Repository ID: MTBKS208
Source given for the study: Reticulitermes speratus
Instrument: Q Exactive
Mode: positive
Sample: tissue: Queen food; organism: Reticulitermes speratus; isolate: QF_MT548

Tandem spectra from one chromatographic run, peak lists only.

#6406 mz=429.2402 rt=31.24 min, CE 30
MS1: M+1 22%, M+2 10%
m/z (Th)	relative abundance
91.592	1000
113.629	183
93.514	152
122.925	141
150.863	140
50.754	139

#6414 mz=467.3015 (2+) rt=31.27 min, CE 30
m/z (Th)	relative abundance
89.061	1000
133.086	775
177.113	318
91.590	179
325.293	145
102.068	117
134.089	108
202.226	102
87.045	97
161.877	95
199.124	94
77.669	91
205.132	88
205.528	85

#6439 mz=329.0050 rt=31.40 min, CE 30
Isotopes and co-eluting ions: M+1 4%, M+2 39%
m/z (Th)	relative abundance
98.985	1000
174.993	75
159.042	72
176.989	42
114.893	21

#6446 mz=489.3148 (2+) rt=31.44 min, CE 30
m/z (Th)	relative abundance
89.061	1000
133.086	796
206.190	403
177.112	376
122.925	334
91.592	333
124.081	219
73.029	191
740.718	183
139.915	180
85.912	178
119.913	169
583.719	167
266.660	164

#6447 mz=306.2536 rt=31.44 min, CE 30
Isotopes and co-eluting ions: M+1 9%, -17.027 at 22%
m/z (Th)	relative abundance
111.117	1000
112.121	851
69.071	374
70.074	163
113.124	77
200.173	70
199.170	33
201.176	27
71.050	27

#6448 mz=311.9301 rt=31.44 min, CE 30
m/z (Th)	relative abundance
91.055	1000
251.047	809
149.024	591
106.951	462
55.908	448
98.985	424

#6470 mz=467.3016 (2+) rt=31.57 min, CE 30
m/z (Th)	relative abundance
89.060	1000
133.086	920
91.592	292
177.112	190
356.361	129
87.045	126
124.081	117
880.876	109
200.647	103
80.055	100
440.492	97
91.597	95
375.442	94
394.688	94

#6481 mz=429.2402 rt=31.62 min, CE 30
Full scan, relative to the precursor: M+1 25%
m/z (Th)	relative abundance
91.595	1000
91.590	990
340.800	911
368.387	705
224.531	442
60.946	424
68.143	421

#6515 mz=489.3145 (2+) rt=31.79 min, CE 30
m/z (Th)	relative abundance
89.061	1000
91.592	909
133.086	764
177.112	388
629.303	193
122.925	177
505.725	168
102.068	156
139.804	140
371.935	130
111.448	128
92.568	127
343.135	125
307.938	124

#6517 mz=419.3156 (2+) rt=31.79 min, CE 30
m/z (Th)	relative abundance
149.024	1000
71.086	866
91.594	823
85.102	534
263.336	255
230.369	230
107.693	230
86.765	229
531.755	224
109.756	210
133.800	205
118.582	203
60.177	187

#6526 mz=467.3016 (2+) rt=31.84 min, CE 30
m/z (Th)	relative abundance
89.061	1000
133.086	734
177.113	292
91.590	151
221.139	129
87.045	113
91.596	92
546.570	91
236.771	83
131.337	80
168.106	79
122.926	77
124.082	77
142.878	73

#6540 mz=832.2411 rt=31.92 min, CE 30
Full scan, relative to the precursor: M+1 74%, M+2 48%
m/z (Th)	relative abundance
299.063	1000
239.095	714
355.073	664
91.058	574
239.178	423
73.047	419
437.320	377
806.186	325
228.024	307
220.826	294

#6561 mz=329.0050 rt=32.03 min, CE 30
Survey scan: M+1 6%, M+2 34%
m/z (Th)	relative abundance
98.985	1000
174.993	90
159.043	60
176.990	54
124.922	27
116.995	26

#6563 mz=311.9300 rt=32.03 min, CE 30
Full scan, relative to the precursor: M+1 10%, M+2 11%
m/z (Th)	relative abundance
251.047	1000
91.055	910
98.985	763
114.894	639
106.951	570
160.902	552
192.087	538
191.832	522
80.997	486
57.071	429
53.014	416

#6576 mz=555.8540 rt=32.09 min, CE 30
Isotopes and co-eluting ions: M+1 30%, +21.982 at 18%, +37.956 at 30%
m/z (Th)	relative abundance
222.021	1000
370.333	933
342.973	877
67.067	848
113.039	836

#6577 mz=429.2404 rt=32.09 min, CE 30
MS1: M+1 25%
m/z (Th)	relative abundance
122.925	1000
206.055	636
327.078	629
124.923	583
59.894	525
73.928	482

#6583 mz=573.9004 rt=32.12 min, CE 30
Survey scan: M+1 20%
m/z (Th)	relative abundance
446.015	1000
245.872	795
131.159	783
153.844	776

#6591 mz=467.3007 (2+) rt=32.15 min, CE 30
m/z (Th)	relative abundance
89.061	1000
133.086	783
177.113	261
91.595	149
87.045	148
73.029	137
124.081	115
102.068	95
700.873	82
901.586	80
382.578	69
117.584	68
113.489	68
131.071	68

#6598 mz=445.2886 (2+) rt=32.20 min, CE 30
m/z (Th)	relative abundance
89.061	1000
133.087	925
203.128	492
91.591	410
177.112	275
359.029	191
122.925	164
91.597	161
146.094	131
864.787	122
155.101	120
387.772	119
87.045	115
73.029	114

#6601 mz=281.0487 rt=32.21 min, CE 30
m/z (Th)	relative abundance
150.027	1000
149.024	889
135.946	382
153.956	316
151.029	215
179.000	212
239.096	161
118.943	155
136.954	148
90.977	104
57.071	92
177.992	78
160.990	71
196.002	68

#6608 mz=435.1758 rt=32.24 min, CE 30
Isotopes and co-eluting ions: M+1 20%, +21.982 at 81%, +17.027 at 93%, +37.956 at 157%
m/z (Th)	relative abundance
93.055	1000
75.045	565
209.126	281
203.812	280
93.072	256
51.934	204

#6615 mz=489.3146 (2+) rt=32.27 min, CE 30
m/z (Th)	relative abundance
89.060	1000
133.086	829
177.112	202
91.594	200
87.045	175
80.055	128
221.141	123
139.916	121
871.146	110
122.925	107
960.660	106
142.340	96
107.071	94
80.208	90

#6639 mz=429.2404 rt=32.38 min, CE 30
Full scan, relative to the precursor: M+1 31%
m/z (Th)	relative abundance
358.851	1000
382.893	858
368.281	807
70.074	764
129.842	637

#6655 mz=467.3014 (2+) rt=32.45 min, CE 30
m/z (Th)	relative abundance
89.061	1000
133.087	697
177.113	270
91.590	161
91.596	160
87.044	129
73.029	127
155.099	118
897.603	108
518.586	98
468.806	90
150.412	89
164.078	89
508.052	88

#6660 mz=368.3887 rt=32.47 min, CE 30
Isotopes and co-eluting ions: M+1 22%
m/z (Th)	relative abundance
368.389	1000
91.591	271
168.504	114
103.515	107
185.365	104
135.659	100
91.596	99
91.111	92

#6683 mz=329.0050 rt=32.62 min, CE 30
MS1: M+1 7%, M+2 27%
m/z (Th)	relative abundance
98.985	1000
174.993	92
159.042	71
176.990	63
124.923	40
100.989	24
116.995	24
242.930	22
122.925	20
229.061	20

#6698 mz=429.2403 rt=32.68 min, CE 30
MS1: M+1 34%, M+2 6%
m/z (Th)	relative abundance
124.924	1000
385.840	761
55.009	664
172.985	649
64.041	566

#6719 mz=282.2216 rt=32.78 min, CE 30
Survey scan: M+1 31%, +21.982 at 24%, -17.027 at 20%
m/z (Th)	relative abundance
282.222	1000
223.063	87
149.023	73
225.043	73
105.052	59
57.071	50

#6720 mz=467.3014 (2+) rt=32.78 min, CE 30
m/z (Th)	relative abundance
89.061	1000
133.086	702
91.595	547
177.113	260
80.055	155
73.029	130
102.068	113
325.310	100
248.589	90
673.406	89
120.596	79
149.118	78
167.530	75
128.051	75

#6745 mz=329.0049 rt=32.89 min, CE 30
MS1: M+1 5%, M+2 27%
m/z (Th)	relative abundance
98.985	1000
174.992	91
159.042	62
176.990	56
124.923	39
116.995	29
91.055	24

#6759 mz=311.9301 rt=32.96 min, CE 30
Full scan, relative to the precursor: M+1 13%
m/z (Th)	relative abundance
251.047	1000
91.055	604
149.024	420
196.868	348
101.879	333
110.972	331
215.153	313
73.004	309
96.904	286
75.037	270

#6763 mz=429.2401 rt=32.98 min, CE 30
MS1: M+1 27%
m/z (Th)	relative abundance
368.387	1000
369.392	810
202.895	242
400.152	235
328.082	223
96.987	208
363.242	205
381.849	202
63.944	182
53.957	158

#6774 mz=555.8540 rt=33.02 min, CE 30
m/z (Th)	relative abundance
91.595	1000
91.589	252
126.249	189
80.330	183
76.421	178
98.577	169
74.838	160
163.790	159
89.060	140

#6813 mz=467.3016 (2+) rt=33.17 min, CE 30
m/z (Th)	relative abundance
89.061	1000
133.087	718
177.113	260
87.045	157
102.068	122
221.139	116
91.590	99
124.081	83
91.595	82
73.029	74
80.055	73
146.094	69
155.099	69
199.125	65

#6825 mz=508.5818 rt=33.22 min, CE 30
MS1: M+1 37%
m/z (Th)	relative abundance
508.582	1000
56.510	40
56.622	18
56.507	17
284.332	7

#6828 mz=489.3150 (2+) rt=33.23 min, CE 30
m/z (Th)	relative abundance
89.060	1000
133.086	724
91.592	366
177.112	181
122.925	152
887.843	119
706.293	114
68.513	102
264.987	97
131.070	97
221.423	97
136.061	96
80.056	81
102.067	75

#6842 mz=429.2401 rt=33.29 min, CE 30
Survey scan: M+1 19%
m/z (Th)	relative abundance
91.590	1000
91.596	702
191.821	501
88.662	472
178.805	468
251.664	436
130.549	430
89.631	366

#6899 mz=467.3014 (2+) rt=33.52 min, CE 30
m/z (Th)	relative abundance
89.061	1000
133.086	799
91.592	312
177.112	224
124.081	207
87.045	143
149.117	109
73.029	98
102.068	93
470.808	76
401.458	75
288.942	72
362.548	72
350.112	71

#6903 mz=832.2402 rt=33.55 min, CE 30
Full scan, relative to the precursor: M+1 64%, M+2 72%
m/z (Th)	relative abundance
299.062	1000
355.072	889
91.058	590
239.096	535
415.034	479
167.056	477
285.008	383
771.184	372
347.360	362
341.182	361
415.992	344
244.064	334
626.513	332
407.795	314

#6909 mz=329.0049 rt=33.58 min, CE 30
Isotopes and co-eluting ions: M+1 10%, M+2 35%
m/z (Th)	relative abundance
98.985	1000
174.993	80
159.042	52
176.989	38
124.923	27
116.995	21

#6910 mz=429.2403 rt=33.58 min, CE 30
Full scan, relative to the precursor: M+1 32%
m/z (Th)	relative abundance
122.925	1000
327.080	985
72.938	865
88.929	858
93.017	746
129.884	741

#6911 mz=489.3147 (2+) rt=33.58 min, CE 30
m/z (Th)	relative abundance
89.061	1000
133.087	617
177.112	262
91.592	196
87.045	159
124.081	159
122.925	124
704.298	120
80.055	119
428.901	104
316.042	101
247.064	99
139.914	98
78.641	92

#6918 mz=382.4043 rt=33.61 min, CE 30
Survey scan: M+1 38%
m/z (Th)	relative abundance
382.404	1000
122.925	44
74.061	40
160.868	28
136.887	26
60.070	24

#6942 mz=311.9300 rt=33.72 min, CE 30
m/z (Th)	relative abundance
149.023	1000
251.046	936
91.055	751
181.013	534
255.714	531
98.985	469
88.889	436
210.881	432
99.004	416

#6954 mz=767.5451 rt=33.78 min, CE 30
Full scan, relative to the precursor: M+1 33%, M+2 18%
m/z (Th)	relative abundance
162.956	1000
307.787	576
586.079	568
319.982	561
75.907	532

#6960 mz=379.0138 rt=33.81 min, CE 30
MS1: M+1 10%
m/z (Th)	relative abundance
89.060	1000
251.047	900
296.935	856
236.878	653
337.976	547
133.086	506
258.866	446
252.873	419
254.890	403
359.351	399
106.951	358
112.897	357
253.247	331
74.899	328

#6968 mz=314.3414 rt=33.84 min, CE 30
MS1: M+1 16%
m/z (Th)	relative abundance
282.317	1000
314.343	900
203.128	724
170.169	701
287.877	651
112.895	626
139.883	588
79.095	584
203.207	559
98.860	538
64.972	510
58.066	484

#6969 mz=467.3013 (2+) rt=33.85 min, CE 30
m/z (Th)	relative abundance
89.061	1000
133.086	690
91.594	337
177.113	319
87.045	162
102.068	153
80.055	129
73.029	125
155.099	117
699.330	111
134.980	108
474.985	101
124.081	91
90.063	88

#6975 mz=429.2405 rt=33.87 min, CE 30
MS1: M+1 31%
m/z (Th)	relative abundance
124.923	1000
122.925	807
293.313	678
189.842	673
79.955	667
189.893	623
148.042	622

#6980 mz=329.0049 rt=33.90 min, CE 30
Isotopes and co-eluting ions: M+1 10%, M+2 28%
m/z (Th)	relative abundance
98.985	1000
174.993	90
176.990	48
159.042	45
124.923	38
116.995	22

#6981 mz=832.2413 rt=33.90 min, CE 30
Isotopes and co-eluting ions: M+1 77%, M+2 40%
m/z (Th)	relative abundance
299.061	1000
167.057	987
239.096	773
355.069	651
285.010	613
91.058	551
82.979	426
214.129	415
82.968	407
61.975	328

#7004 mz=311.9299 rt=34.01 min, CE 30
m/z (Th)	relative abundance
91.055	1000
69.071	627
149.023	562
106.952	510
99.900	485
72.988	460
305.903	459
82.062	433
98.985	428

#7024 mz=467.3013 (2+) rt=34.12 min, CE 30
m/z (Th)	relative abundance
89.061	1000
133.086	705
177.112	316
87.045	192
91.590	152
102.068	130
221.139	122
298.526	106
740.850	98
73.029	97
307.911	96
155.099	94
358.280	93
124.082	88

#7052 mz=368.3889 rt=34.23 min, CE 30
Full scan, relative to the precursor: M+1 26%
m/z (Th)	relative abundance
368.389	1000
124.129	117
282.993	117
222.226	116
71.086	115
151.047	111
72.081	99

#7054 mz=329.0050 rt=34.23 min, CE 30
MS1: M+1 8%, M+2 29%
m/z (Th)	relative abundance
98.985	1000
174.992	81
159.042	59
176.990	46

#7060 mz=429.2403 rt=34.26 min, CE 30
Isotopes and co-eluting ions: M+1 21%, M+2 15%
m/z (Th)	relative abundance
122.925	1000
65.088	556
185.096	525
202.790	523
64.085	506
94.981	503

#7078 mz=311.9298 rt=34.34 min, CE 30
m/z (Th)	relative abundance
91.055	1000
149.024	1000
106.951	686
251.048	524
252.051	446
71.005	435

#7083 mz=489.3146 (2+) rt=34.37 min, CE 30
m/z (Th)	relative abundance
89.061	1000
133.086	753
177.112	310
91.594	284
102.068	108
80.055	107
122.925	99
124.081	94
614.691	85
193.305	83
108.841	81
152.030	77
73.029	74
89.155	73

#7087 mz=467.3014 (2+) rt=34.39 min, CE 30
m/z (Th)	relative abundance
89.061	1000
133.087	810
91.594	466
87.045	163
177.112	156
639.631	102
102.068	102
90.064	98
512.340	97
203.008	95
73.029	91
271.710	90
75.095	84
104.584	83

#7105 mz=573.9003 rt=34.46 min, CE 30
m/z (Th)	relative abundance
91.594	1000
391.584	406
269.867	383
231.234	367
174.445	356
63.467	309

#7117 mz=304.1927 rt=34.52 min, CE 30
m/z (Th)	relative abundance
111.117	1000
69.071	272
112.121	78
199.170	75
71.050	23

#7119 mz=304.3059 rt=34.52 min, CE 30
m/z (Th)	relative abundance
111.117	1000
69.071	267
112.121	91
199.170	66
71.050	20

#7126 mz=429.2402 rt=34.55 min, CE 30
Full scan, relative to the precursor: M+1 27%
m/z (Th)	relative abundance
91.595	1000
91.590	792
64.652	456
199.493	443
82.131	438
119.192	436
184.573	434
58.636	429
389.504	418
86.050	403
80.182	396
79.570	393
50.516	376

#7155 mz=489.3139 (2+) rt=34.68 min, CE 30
m/z (Th)	relative abundance
89.061	1000
133.086	667
177.113	279
91.590	264
91.596	177
102.068	131
77.331	128
716.987	126
335.343	123
80.055	119
398.425	114
112.656	110
73.029	108
326.161	94

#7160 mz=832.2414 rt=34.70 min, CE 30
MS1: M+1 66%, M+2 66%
m/z (Th)	relative abundance
299.062	1000
355.070	896
359.029	680
239.095	573
167.056	519
91.058	405
356.074	384
370.196	315
536.508	312
568.781	303
245.081	269
394.918	267
68.994	262
95.057	219

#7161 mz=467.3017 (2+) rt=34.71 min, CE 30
m/z (Th)	relative abundance
89.061	1000
133.086	901
177.113	283
91.591	278
87.045	130
124.081	99
80.055	72
73.029	70
164.106	69
117.092	68
213.255	59
146.095	56
134.888	53
155.101	51

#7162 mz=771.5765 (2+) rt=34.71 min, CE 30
m/z (Th)	relative abundance
184.074	1000
146.982	245
599.501	151
723.492	118
577.523	70
185.077	60
782.563	49
125.000	44
242.324	43
478.333	40
401.261	35
195.897	34
956.449	34
195.202	33

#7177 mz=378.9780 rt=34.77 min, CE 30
m/z (Th)	relative abundance
89.060	1000
106.951	657
251.047	634
372.772	598
345.331	549
112.896	541
278.926	518
133.086	471
290.039	468
69.883	444
63.053	391

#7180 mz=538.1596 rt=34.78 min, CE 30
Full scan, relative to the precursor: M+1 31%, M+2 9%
m/z (Th)	relative abundance
299.062	1000
301.059	750
300.063	716
167.056	473
91.058	265
223.064	229
346.974	184
302.061	178
168.057	149
417.034	143
360.030	128
169.053	128
241.091	126
149.045	124

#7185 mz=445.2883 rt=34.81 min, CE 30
m/z (Th)	relative abundance
89.061	1000
133.086	669
203.128	471
87.045	175
177.112	174
102.068	167
80.055	157
122.924	154
73.029	120
226.239	111
69.071	108
102.917	104
71.086	102
203.001	101

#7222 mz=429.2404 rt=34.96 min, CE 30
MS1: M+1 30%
m/z (Th)	relative abundance
122.925	1000
337.111	913
410.296	898
378.949	895
108.971	858
333.679	818

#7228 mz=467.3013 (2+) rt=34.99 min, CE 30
m/z (Th)	relative abundance
89.061	1000
133.086	780
177.112	221
87.045	149
102.068	148
91.594	137
80.055	132
149.118	106
155.099	89
157.126	89
893.358	79
124.081	79
90.810	77
97.960	77

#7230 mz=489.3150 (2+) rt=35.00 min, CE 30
m/z (Th)	relative abundance
89.060	1000
133.087	699
91.590	220
87.044	183
177.112	168
91.596	144
115.038	107
102.067	104
251.388	102
292.855	98
109.910	88
90.064	85
117.284	84
236.476	84

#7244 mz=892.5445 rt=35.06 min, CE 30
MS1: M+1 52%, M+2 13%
m/z (Th)	relative abundance
162.956	1000
146.982	958
86.097	615
603.534	498
625.511	496
765.484	398
858.060	292
889.267	249
426.689	248
163.938	244
285.187	223
131.113	192

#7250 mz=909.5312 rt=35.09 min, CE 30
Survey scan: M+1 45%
m/z (Th)	relative abundance
162.957	1000
146.982	715
86.097	360
626.507	328
264.887	298
499.529	298
102.872	260

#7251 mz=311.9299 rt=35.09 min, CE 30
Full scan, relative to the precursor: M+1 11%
m/z (Th)	relative abundance
251.048	1000
252.048	431
98.985	423
106.951	365
149.024	365
91.055	335
51.940	245

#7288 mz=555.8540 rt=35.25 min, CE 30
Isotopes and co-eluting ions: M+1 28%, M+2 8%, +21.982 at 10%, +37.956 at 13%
m/z (Th)	relative abundance
91.591	1000
91.597	477
127.244	307
167.719	287
230.941	273
173.347	272
100.527	242
182.145	238
102.576	212
98.354	211

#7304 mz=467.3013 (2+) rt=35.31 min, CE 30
m/z (Th)	relative abundance
89.061	1000
133.086	732
177.113	319
102.068	157
91.596	143
87.045	117
91.590	115
221.138	89
124.081	82
73.029	81
107.070	69
80.055	65
658.942	60
283.173	59

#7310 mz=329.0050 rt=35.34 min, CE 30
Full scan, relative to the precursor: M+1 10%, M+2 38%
m/z (Th)	relative abundance
98.985	1000
174.993	88
159.042	87
282.315	63
176.989	51
124.923	36
122.924	27

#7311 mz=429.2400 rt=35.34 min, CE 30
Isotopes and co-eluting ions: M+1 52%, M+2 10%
m/z (Th)	relative abundance
122.924	1000
124.922	778
318.341	740
269.953	715
152.127	647
193.841	644
139.914	619
147.019	592

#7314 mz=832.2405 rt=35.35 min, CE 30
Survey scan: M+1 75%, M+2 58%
m/z (Th)	relative abundance
239.096	1000
355.069	763
167.055	703
91.058	637
299.062	622
73.047	493
139.185	376
826.289	343
443.285	333
357.666	316
291.793	304
63.925	259
63.921	242

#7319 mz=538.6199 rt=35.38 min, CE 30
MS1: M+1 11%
m/z (Th)	relative abundance
538.620	1000
301.059	153
299.062	126
300.063	92
167.056	74
91.058	30
169.053	29
149.045	26
114.947	24
302.058	24
309.915	23
59.962	23
332.031	22
311.316	21

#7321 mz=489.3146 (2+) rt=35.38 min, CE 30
m/z (Th)	relative abundance
89.061	1000
133.086	855
91.592	371
177.113	293
122.925	162
872.615	129
566.892	113
450.977	112
318.134	109
643.720	108
522.653	98
128.803	98
87.045	94

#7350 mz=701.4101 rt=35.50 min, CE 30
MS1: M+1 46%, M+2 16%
m/z (Th)	relative abundance
701.410	1000
109.973	91
235.091	90
185.109	81
136.919	76

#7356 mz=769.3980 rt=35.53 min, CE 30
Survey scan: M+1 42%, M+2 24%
m/z (Th)	relative abundance
164.009	1000
120.966	661
547.814	381
250.160	370
196.818	316
131.083	311
121.028	273

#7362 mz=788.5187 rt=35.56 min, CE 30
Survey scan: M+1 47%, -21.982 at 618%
m/z (Th)	relative abundance
788.522	1000
184.074	763
167.980	716
441.237	623
506.264	452
327.228	285
535.883	229
689.912	192
627.272	180
616.161	178
550.488	176
185.991	168
291.147	167
185.078	167

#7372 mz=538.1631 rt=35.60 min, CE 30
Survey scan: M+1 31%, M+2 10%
m/z (Th)	relative abundance
299.062	1000
301.060	752
300.063	718
282.280	709
167.056	608
283.282	270
91.058	166
345.976	160
281.294	160
223.065	159
149.045	153
417.034	141
239.094	140
282.051	134

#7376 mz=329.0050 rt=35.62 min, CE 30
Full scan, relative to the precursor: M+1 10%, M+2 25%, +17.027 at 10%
m/z (Th)	relative abundance
98.985	1000
174.992	97
159.042	57
116.995	34
176.989	27
124.923	22

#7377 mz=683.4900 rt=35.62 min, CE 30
m/z (Th)	relative abundance
359.029	1000
497.274	985
496.270	654
91.058	515
355.070	460
553.336	417
225.043	301
441.210	300
440.204	274
285.011	273
167.056	266
498.276	260
552.332	245
239.095	235

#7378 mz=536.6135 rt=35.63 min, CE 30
m/z (Th)	relative abundance
299.062	1000
282.279	556
536.614	398
167.056	345
300.062	318
91.058	189
344.977	158
299.306	146
281.296	129
415.038	113
281.050	111
239.095	101
359.028	98
149.045	92

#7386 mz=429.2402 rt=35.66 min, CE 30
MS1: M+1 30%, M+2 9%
m/z (Th)	relative abundance
122.925	1000
251.854	788
327.079	756
95.074	735
54.978	621
61.982	597
